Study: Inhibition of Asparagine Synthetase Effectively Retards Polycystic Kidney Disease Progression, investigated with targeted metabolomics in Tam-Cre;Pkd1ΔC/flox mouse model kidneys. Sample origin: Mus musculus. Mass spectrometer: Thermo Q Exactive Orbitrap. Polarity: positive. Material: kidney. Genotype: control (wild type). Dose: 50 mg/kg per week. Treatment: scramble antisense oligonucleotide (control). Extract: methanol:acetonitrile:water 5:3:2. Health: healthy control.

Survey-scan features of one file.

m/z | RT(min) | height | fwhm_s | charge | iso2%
185.997 | 3.78 | 9.3e5 | 2 | - | -
332.917 | 3.78 | 8.1e5 | 1 | - | -
334.912 | 3.78 | 7.5e5 | 1 | - | -
312.633 | 3.78 | 7.3e5 | 1 | - | -
291.890 | 3.78 | 6.6e5 | 1 | - | -
125.972 | 3.78 | 5.1e5 | 2 | - | -
134.530 | 3.78 | 4.7e5 | 1 | - | -
293.885 | 3.78 | 4.3e5 | 1 | - | -
489.227 | 3.78 | 3.6e5 | 1 | - | -
409.826 | 3.78 | 3.4e5 | 1 | - | -
214.946 | 3.78 | 1.9e5 | 2 | - | -
158.986 | 3.79 | 1.7e6 | 4 | - | -
143.981 | 3.79 | 1.5e6 | 2 | - | -
185.983 | 3.79 | 1.4e6 | 2 | - | -
167.986 | 3.79 | 1.4e6 | 2 | - | -
161.970 | 3.79 | 1.4e6 | 2 | - | -
145.954 | 3.79 | 1.3e6 | 2 | - | -
181.014 | 3.79 | 1.2e6 | 2 | - | -
108.518 | 3.79 | 1.2e6 | 2 | - | -
117.960 | 3.79 | 1.2e6 | 3 | - | -
228.008 | 3.79 | 1.1e6 | 2 | - | -
92.504 | 3.79 | 1.1e6 | 1 | - | -
112.517 | 3.79 | 1.1e6 | 2 | - | -
291.885 | 3.79 | 9.0e5 | 1 | - | -
187.981 | 3.79 | 7.6e5 | 2 | - | -
307.900 | 3.79 | 7.0e5 | 1 | - | -
131.022 | 3.79 | 6.9e5 | 1 | - | -
285.893 | 3.79 | 6.8e5 | 2 | - | -
497.724 | 3.79 | 6.7e5 | 2 | 2 | -
69.994 | 3.79 | 6.5e5 | 2 | - | -
118.028 | 3.79 | 6.5e5 | 2 | - | -
211.010 | 3.79 | 6.3e5 | 1 | - | -
190.978 | 3.79 | 6.3e5 | 2 | - | -
163.965 | 3.79 | 6.1e5 | 1 | - | -
169.977 | 3.79 | 5.9e5 | 1 | - | -
91.006 | 3.79 | 5.9e5 | 2 | - | -
326.920 | 3.79 | 5.6e5 | 2 | - | -
414.735 | 3.79 | 5.6e5 | 3 | - | -
497.226 | 3.79 | 5.3e5 | 1 | - | -
203.022 | 3.79 | 5.2e5 | 2 | - | -
